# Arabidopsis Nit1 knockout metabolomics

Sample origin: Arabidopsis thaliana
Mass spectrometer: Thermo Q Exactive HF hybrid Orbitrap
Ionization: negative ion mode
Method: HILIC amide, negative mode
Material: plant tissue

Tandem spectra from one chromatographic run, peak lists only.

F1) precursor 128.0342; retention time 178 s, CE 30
57.940 1, 64.649 1, 74.800 1, 89.799 2, 98.341 1
120.997 2, 128.034 100

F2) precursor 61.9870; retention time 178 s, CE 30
61.987 100

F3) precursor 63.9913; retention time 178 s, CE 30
63.991 100

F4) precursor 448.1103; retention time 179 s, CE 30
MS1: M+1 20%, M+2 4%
61.987 100

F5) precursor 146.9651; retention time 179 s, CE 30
61.987 100

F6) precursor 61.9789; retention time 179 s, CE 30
61.987 100

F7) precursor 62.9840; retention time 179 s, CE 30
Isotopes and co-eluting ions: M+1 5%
62.984 100, 62.991 31

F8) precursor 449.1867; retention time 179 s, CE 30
61.987 100

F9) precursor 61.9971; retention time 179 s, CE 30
61.987 100

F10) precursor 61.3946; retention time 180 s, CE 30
61.393 77, 61.397 40, 61.578 31, 61.850 31, 61.854 100

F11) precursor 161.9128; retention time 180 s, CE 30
115.920 100, 161.913 34

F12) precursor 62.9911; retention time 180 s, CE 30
62.984 100, 62.991 30

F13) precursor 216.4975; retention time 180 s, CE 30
85.992 15, 103.920 14, 104.954 16, 124.890 87, 170.884 15
188.893 100

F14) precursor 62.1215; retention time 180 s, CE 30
61.987 100

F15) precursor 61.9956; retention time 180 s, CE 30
61.987 100

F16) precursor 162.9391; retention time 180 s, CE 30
61.987 100, 116.920 45

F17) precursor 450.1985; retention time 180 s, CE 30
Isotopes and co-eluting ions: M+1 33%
61.987 100, 63.991 9

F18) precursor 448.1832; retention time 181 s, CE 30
61.987 100

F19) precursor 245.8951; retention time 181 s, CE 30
61.987 100, 199.901 42, 245.895 48

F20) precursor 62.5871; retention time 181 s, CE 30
61.987 100, 62.984 3, 62.991 1

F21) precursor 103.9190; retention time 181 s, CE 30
103.919 100, 103.940 1

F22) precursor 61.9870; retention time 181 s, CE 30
61.987 100

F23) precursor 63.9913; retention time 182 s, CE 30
63.991 100

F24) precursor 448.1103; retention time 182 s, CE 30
61.987 100

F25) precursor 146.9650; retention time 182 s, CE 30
61.987 100

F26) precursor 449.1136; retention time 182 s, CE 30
61.987 100

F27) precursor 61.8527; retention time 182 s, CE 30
61.987 100

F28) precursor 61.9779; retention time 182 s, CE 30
61.987 100

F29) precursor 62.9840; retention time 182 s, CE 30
62.984 100, 62.991 30

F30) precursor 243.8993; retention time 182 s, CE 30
61.987 100, 197.906 42, 243.900 42

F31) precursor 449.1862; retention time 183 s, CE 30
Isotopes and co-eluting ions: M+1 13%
61.987 100

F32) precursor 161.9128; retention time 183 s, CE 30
115.920 100, 161.913 31

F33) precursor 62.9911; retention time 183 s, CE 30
62.984 100, 62.991 29

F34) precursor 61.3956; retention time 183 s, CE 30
61.396 100, 61.580 42, 61.852 28

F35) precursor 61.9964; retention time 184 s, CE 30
61.987 100

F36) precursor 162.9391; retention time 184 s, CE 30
61.987 100, 116.920 46

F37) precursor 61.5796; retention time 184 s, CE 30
61.987 100

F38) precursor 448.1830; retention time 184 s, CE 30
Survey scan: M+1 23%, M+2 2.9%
61.987 100

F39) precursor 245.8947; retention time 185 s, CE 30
61.987 100, 199.901 40, 245.895 42

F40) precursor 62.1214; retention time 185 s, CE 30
61.987 100

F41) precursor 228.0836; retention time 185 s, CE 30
61.987 100

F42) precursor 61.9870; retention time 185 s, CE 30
61.987 100

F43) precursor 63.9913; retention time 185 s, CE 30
63.991 100

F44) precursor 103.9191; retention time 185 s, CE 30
103.897 1, 103.919 100

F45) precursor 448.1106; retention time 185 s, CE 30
61.987 100

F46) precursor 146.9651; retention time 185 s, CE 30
61.987 100

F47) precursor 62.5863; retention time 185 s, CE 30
61.987 100, 62.984 2, 62.991 1

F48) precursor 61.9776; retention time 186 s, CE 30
61.987 100

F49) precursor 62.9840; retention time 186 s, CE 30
62.984 100, 62.991 31

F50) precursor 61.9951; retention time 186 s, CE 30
61.987 100

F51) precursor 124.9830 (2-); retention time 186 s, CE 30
50.859 10, 55.071 12, 61.987 100, 66.261 10, 96.992 14
100.811 12, 115.863 12, 128.144 12, 130.451 13, 152.699 11
190.866 12, 216.506 16, 216.527 40

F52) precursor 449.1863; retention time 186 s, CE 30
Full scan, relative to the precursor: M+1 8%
61.987 100

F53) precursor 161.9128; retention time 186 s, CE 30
61.987 4, 115.920 100, 161.913 30

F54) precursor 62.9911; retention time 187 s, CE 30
62.984 100, 62.991 30

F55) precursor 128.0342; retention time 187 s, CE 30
50.010 1, 61.987 1, 82.029 2, 94.956 1, 124.849 1
128.034 100

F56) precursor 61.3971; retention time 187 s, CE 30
61.398 86, 61.581 50, 61.724 21, 61.853 100

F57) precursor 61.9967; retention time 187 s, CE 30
61.987 100

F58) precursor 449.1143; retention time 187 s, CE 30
61.987 100

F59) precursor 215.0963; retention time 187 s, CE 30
61.987 21, 103.919 5, 104.920 15, 122.893 82, 150.913 4
168.887 28, 186.897 100

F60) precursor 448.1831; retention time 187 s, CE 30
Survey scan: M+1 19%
61.987 100

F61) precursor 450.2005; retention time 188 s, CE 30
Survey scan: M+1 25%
61.987 100, 63.991 7

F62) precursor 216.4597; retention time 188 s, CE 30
85.028 13, 124.890 61, 142.167 15, 188.894 100

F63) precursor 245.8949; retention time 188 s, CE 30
61.987 100, 199.901 41, 245.895 45

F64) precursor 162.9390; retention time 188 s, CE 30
61.987 100, 116.920 40

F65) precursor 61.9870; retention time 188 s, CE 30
61.987 100

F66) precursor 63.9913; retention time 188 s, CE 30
63.991 100

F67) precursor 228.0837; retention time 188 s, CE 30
61.987 100

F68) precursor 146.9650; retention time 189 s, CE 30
61.987 100

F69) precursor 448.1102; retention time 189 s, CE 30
61.987 100

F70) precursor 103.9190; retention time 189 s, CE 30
103.898 1, 103.919 100

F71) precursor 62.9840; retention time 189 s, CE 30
62.984 100, 62.991 30

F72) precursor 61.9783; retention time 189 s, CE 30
61.987 100

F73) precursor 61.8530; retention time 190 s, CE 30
61.987 100

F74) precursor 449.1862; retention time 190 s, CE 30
61.987 100
